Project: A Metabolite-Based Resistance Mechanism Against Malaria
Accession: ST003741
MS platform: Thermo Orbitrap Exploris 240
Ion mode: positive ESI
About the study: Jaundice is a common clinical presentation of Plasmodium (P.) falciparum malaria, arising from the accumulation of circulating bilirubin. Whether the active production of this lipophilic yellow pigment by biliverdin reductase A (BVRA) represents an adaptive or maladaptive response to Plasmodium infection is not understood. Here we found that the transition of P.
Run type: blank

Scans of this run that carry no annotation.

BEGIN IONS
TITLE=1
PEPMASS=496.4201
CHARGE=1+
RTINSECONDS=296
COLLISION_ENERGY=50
54.1334 94
66.0818 100
77.5874 84
94.9663 95
194.8559 79
END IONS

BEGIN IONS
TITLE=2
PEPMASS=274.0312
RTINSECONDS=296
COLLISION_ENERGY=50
51.6121 100
57.1139 89
67.0704 87
78.0505 100
142.9875 99
END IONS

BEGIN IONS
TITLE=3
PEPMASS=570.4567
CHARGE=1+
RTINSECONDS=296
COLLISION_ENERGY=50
67.8164 71
72.6687 63
108.3490 76
133.2109 68
152.1728 85
220.6950 100
370.0154 85
END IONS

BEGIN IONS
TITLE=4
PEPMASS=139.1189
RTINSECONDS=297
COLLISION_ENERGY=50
46.0642 4
47.0532 12
92.1101 100
139.1214 7
END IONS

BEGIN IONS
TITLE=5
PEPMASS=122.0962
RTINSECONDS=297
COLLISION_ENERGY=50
51.9398 7
52.9644 7
59.9533 9
122.0964 100
END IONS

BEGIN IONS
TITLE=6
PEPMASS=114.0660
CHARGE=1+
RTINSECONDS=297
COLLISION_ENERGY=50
44.0496 100
52.8933 18
114.0663 96
END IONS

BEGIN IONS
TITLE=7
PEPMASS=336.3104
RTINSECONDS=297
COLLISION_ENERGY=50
82.9545 81
105.2645 89
143.4287 83
147.7386 88
172.0367 82
328.8088 100
END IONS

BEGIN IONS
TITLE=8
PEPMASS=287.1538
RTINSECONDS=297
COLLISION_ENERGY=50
50.0582 21
56.9726 19
97.0050 42
127.0822 21
130.9265 21
177.0678 100
180.0813 90
181.0874 38
242.0085 21
END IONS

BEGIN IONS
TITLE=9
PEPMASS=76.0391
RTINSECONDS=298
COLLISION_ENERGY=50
44.6027 22
76.0392 100
END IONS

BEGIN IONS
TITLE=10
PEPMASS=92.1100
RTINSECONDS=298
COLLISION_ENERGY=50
44.0487 24
46.0643 34
47.0531 100
50.0141 12
89.0971 11
92.1105 54
END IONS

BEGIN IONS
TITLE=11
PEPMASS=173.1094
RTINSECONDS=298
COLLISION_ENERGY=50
44.6885 15
49.2466 14
67.5305 15
126.1008 42
127.1045 100
134.0750 14
END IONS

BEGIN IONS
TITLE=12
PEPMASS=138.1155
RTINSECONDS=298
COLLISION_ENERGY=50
43.9697 15
47.0531 21
91.1069 100
92.1102 39
122.9735 18
END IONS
